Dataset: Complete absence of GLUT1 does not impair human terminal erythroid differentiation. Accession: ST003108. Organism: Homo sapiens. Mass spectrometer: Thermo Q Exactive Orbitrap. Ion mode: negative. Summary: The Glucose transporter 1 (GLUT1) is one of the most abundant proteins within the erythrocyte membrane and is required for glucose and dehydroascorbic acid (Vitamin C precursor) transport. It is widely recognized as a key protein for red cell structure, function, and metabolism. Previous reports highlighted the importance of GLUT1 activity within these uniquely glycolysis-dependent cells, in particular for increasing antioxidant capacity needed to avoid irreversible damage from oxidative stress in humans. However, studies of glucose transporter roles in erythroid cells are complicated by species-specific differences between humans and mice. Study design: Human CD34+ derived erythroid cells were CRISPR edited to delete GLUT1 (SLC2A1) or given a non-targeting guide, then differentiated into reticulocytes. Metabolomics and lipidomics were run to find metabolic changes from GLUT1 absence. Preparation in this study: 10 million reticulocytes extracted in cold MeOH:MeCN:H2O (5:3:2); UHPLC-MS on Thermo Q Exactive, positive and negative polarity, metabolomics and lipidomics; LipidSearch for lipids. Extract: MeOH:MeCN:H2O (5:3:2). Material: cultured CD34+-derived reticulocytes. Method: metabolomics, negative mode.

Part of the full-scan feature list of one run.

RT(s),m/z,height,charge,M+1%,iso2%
134,818.5887,8.1e3,-,-,-
135,821.5330,5.2e4,1,49,-
135,313.2382,5.1e4,1,23,-
135,827.5632,4.6e4,-,-,-
135,412.1707,3.8e4,-,-,-
135,792.5570,3.6e4,-,-,-
135,749.5316,3.4e4,-,-,-
135,833.5178,2.3e4,-,-,-
135,791.5426,2.2e4,-,-,-
135,859.5334,2.1e4,1,84,-
135,847.5488,2.1e4,1,81,-
135,475.3909,1.9e4,-,-,-
135,852.5755,1.6e4,1,53,-
135,351.0723,1.6e4,-,-,-
135,680.5490,1.6e4,-,-,-
135,427.2188,1.4e4,-,-,-
135,864.4483,1.4e4,-,-,-
135,801.5029,1.3e4,-,-,-
135,368.2181,1.3e4,-,-,-
135,365.0879,1.3e4,-,-,-
135,769.5560,1.2e4,-,-,-
135,745.1376,1.2e4,-,-,-
135,114.0181,1.1e4,-,-,-
135,561.4368,1.1e4,-,-,-
135,709.4629,6.6e3,-,-,-
135,467.2317,4.8e4,1,36,-
135,283.2276,3.9e4,-,-,-
135,771.5173,3.3e4,1,77,-
135,785.6695,2.8e4,-,-,-
135,506.3481,2.6e4,-,-,-
135,669.4014,1.1e4,-,-,-
135,344.2701,9.1e3,-,-,-
135,417.3034,8.4e3,-,-,-
135,137.8904,6.4e4,-,-,-
135,528.2725,3.0e4,-,-,-
135,469.2830,2.6e4,-,-,-
135,345.2828,2.2e4,-,-,-
135,513.2369,1.7e4,-,-,-
135,527.2529,1.6e4,-,-,-
135,353.2078,1.5e4,-,-,-
